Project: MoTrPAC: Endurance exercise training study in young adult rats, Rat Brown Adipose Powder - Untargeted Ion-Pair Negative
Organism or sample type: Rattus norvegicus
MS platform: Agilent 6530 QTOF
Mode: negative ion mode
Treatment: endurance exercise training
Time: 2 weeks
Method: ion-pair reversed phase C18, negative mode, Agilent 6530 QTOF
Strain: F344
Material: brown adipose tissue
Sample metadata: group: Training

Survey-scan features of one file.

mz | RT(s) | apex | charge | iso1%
452.915 | 10 | 2.4e3 | - | -
680.958 | 10 | 2.3e3 | - | -
119.036 | 19 | 3.1e3 | - | -
492.948 | 23 | 2.9e3 | - | -
512.931 | 25 | 2.2e3 | - | -
452.920 | 26 | 2.8e3 | - | -
528.904 | 28 | 2.3e3 | - | -
370.919 | 28 | 2.2e3 | - | -
554.886 | 28 | 2.2e3 | - | -
412.933 | 32 | 2.2e3 | - | -
638.961 | 34 | 2.1e3 | - | -
576.938 | 40 | 2.5e3 | - | -
618.919 | 42 | 2.9e3 | - | -
452.916 | 42 | 2.6e3 | - | -
536.919 | 45 | 2.1e3 | - | -
400.979 | 46 | 3.9e3 | - | -
552.894 | 46 | 2.5e3 | - | -
600.954 | 48 | 2.6e3 | - | -
1037.931 | 56 | 2.1e3 | - | -
592.939 | 58 | 3.1e3 | - | -
116.929 | 59 | 9.2e3 | - | -
984.935 | 61 | 4.2e3 | - | -
858.914 | 61 | 3.1e3 | - | -
938.960 | 62 | 8.1e3 | - | -
568.035 | 64 | 9.6e3 | - | -
306.042 | 64 | 8.4e3 | - | -
1050.941 | 65 | 5.7e3 | - | -
1132.948 | 65 | 5.6e3 | - | -
1105.944 | 66 | 5.8e3 | - | -
1097.959 | 66 | 5.3e3 | - | -
1177.957 | 66 | 2.6e3 | - | -
977.936 | 67 | 1.1e4 | - | -
700.971 | 67 | 9.4e3 | - | -
1060.951 | 67 | 6.2e3 | - | -
1089.961 | 67 | 5.5e3 | - | -
1148.949 | 67 | 5.3e3 | - | -
864.980 | 67 | 5.2e3 | - | -
1048.954 | 67 | 5.1e3 | - | -
1130.968 | 67 | 5.0e3 | - | -
1179.943 | 67 | 4.2e3 | - | -
241.007 | 67 | 4.1e3 | - | -
1115.943 | 67 | 4.1e3 | - | -
1066.937 | 67 | 3.8e3 | - | -
1197.944 | 67 | 3.5e3 | - | -
536.947 | 67 | 3.3e3 | - | -
1189.915 | 68 | 4.1e3 | - | -
1125.970 | 68 | 3.3e3 | - | -
268.104 | 73 | 2.4e3 | - | -
325.125 | 74 | 8.9e3 | - | -
74.025 | 74 | 4.1e3 | - | -
127.052 | 74 | 3.4e3 | - | -
875.209 | 75 | 5.8e3 | - | -
589.092 | 76 | 1.1e4 | - | -
758.152 | 76 | 9.1e3 | - | -
714.107 | 76 | 7.5e3 | - | -
966.134 | 76 | 4.7e3 | - | -
771.062 | 76 | 3.3e3 | - | -
459.139 | 76 | 2.9e3 | - | -
1124.630 | 77 | 6.6e3 | - | -
1063.615 | 77 | 5.8e3 | - | -
743.141 | 77 | 4.2e3 | - | -
1123.258 | 77 | 4.0e3 | - | -
628.060 | 77 | 3.6e3 | - | -
503.046 | 77 | 3.5e3 | - | -
394.104 | 77 | 3.4e3 | - | -
111.947 | 77 | 2.3e3 | - | -
299.104 | 78 | 4.7e3 | - | -
998.239 | 78 | 3.5e3 | - | -
491.116 | 78 | 3.0e3 | - | -
81.954 | 78 | 2.6e3 | - | -
508.122 | 78 | 2.2e3 | - | -
1143.299 | 79 | 9.2e3 | - | -
622.185 | 79 | 5.7e3 | - | -
1019.281 | 79 | 5.3e3 | - | -
878.269 | 79 | 3.3e3 | - | -
720.164 | 79 | 3.2e3 | - | -
666.211 | 79 | 2.4e3 | - | -
387.166 | 80 | 9.4e3 | - | -
768.261 | 80 | 7.1e3 | - | -
643.250 | 80 | 6.1e3 | - | -
118.052 | 80 | 5.2e3 | - | -
286.062 | 80 | 3.4e3 | - | -
708.222 | 81 | 1.0e4 | - | -
271.004 | 81 | 7.1e3 | - | -
396.120 | 81 | 7.0e3 | - | -
310.126 | 81 | 6.9e3 | - | -
334.082 | 81 | 5.8e3 | - | -
291.043 | 81 | 5.8e3 | - | -
255.078 | 81 | 5.0e3 | - | -
426.131 | 81 | 4.9e3 | - | -
454.138 | 81 | 4.8e3 | - | -
1045.010 | 81 | 4.5e3 | - | -
166.030 | 81 | 4.2e3 | - | -
277.060 | 81 | 4.0e3 | - | -
174.089 | 81 | 3.8e3 | - | -
345.099 | 81 | 3.6e3 | - | -
261.133 | 81 | 3.4e3 | - | -
131.082 | 81 | 2.6e3 | - | -
157.038 | 81 | 2.4e3 | - | -
114.057 | 82 | 5.3e3 | - | -
411.095 | 82 | 3.4e3 | - | -
478.110 | 82 | 3.3e3 | - | -
89.025 | 82 | 2.6e3 | - | -
328.126 | 82 | 2.4e3 | - | -
209.067 | 82 | 2.1e3 | - | -
98.008 | 83 | 7.7e3 | - | -
169.008 | 83 | 3.6e3 | - | -
441.111 | 83 | 2.2e3 | - | -
313.129 | 84 | 8.8e3 | - | -
173.094 | 84 | 8.2e3 | - | -
594.215 | 84 | 6.2e3 | - | -
271.107 | 84 | 2.6e3 | - | -
552.168 | 84 | 9.1e3 | - | -
255.111 | 84 | 8.4e3 | - | -
59.015 | 84 | 6.0e3 | - | -
735.231 | 84 | 5.5e3 | - | -
693.186 | 84 | 5.5e3 | - | -
425.147 | 84 | 4.5e3 | - | -
637.214 | 84 | 3.9e3 | - | -
876.252 | 84 | 3.7e3 | - | -
280.141 | 84 | 3.3e3 | - | -
631.159 | 84 | 2.5e3 | - | -
103.041 | 84 | 2.4e3 | - | -
918.296 | 84 | 2.3e3 | - | -
485.168 | 84 | 2.1e3 | - | -
281.032 | 85 | 9.8e3 | - | -
464.097 | 85 | 9.5e3 | 1 | 20
314.028 | 85 | 5.7e3 | - | -
121.089 | 85 | 5.5e3 | - | -
506.143 | 85 | 5.5e3 | - | -
211.002 | 85 | 4.7e3 | - | -
689.209 | 85 | 4.5e3 | - | -
830.228 | 85 | 3.9e3 | - | -
448.094 | 85 | 3.4e3 | - | -
214.181 | 85 | 3.1e3 | - | -
320.075 | 85 | 2.8e3 | - | -
352.020 | 85 | 2.8e3 | - | -
430.090 | 85 | 2.8e3 | - | -
408.144 | 85 | 2.4e3 | - | -
516.114 | 85 | 2.4e3 | - | -
971.249 | 85 | 2.3e3 | - | -
354.107 | 85 | 2.1e3 | - | -
279.073 | 86 | 8.2e3 | 1 | 27
255.132 | 86 | 7.8e3 | 1 | 27
173.009 | 86 | 7.2e3 | - | -
349.092 | 86 | 4.7e3 | - | -
406.150 | 86 | 4.7e3 | - | -
296.135 | 86 | 4.4e3 | - | -
99.009 | 86 | 4.4e3 | - | -
292.033 | 86 | 3.6e3 | - | -
431.094 | 86 | 3.0e3 | - | -
346.058 | 86 | 2.9e3 | - | -
611.143 | 86 | 2.9e3 | - | -
351.091 | 86 | 2.7e3 | - | -
295.046 | 86 | 2.7e3 | - | -
388.176 | 86 | 2.5e3 | - | -
488.152 | 86 | 2.5e3 | - | -
649.077 | 86 | 2.4e3 | - | -
289.070 | 86 | 2.2e3 | - | -
198.075 | 87 | 7.0e3 | - | -
331.119 | 87 | 4.5e3 | - | -
343.162 | 87 | 3.3e3 | - | -
413.123 | 87 | 2.8e3 | - | -
418.136 | 87 | 2.7e3 | - | -
442.074 | 87 | 2.1e3 | - | -
313.011 | 87 | 2.0e3 | - | -
112.988 | 88 | 4.3e3 | - | -
142.999 | 88 | 3.8e3 | - | -
355.059 | 88 | 3.1e3 | - | -
412.116 | 88 | 2.8e3 | - | -
274.061 | 89 | 6.2e3 | - | -
129.020 | 89 | 3.9e3 | - | -
377.043 | 89 | 2.3e3 | - | -
356.064 | 90 | 3.2e3 | - | -
232.012 | 91 | 2.4e3 | - | -
436.058 | 91 | 2.1e3 | - | -
832.143 | 93 | 2.3e3 | - | -
993.225 | 93 | 2.1e3 | - | -
669.143 | 94 | 3.8e3 | 1 | 29
852.209 | 94 | 2.6e3 | - | -
643.067 | 94 | 2.3e3 | 1 | 42
222.015 | 95 | 4.9e3 | - | -
627.098 | 95 | 4.4e3 | - | -
486.079 | 95 | 3.9e3 | 1 | 35
810.162 | 95 | 3.2e3 | 1 | 32
768.117 | 95 | 2.7e3 | - | -
405.081 | 95 | 2.2e3 | 1 | 43
605.117 | 96 | 5.5e3 | - | -
909.133 | 96 | 2.2e3 | - | -
444.033 | 97 | 4.8e3 | - | -
239.938 | 97 | 2.3e3 | - | -
255.953 | 97 | 2.2e3 | - | -
274.021 | 97 | 2.2e3 | - | -
303.013 | 98 | 1.1e4 | 1 | 16
466.013 | 98 | 2.7e3 | - | -
298.001 | 98 | 2.6e3 | - | -
379.000 | 98 | 2.6e3 | - | -
422.966 | 98 | 2.3e3 | - | -
601.018 | 98 | 2.2e3 | - | -
615.089 | 98 | 2.2e3 | - | -
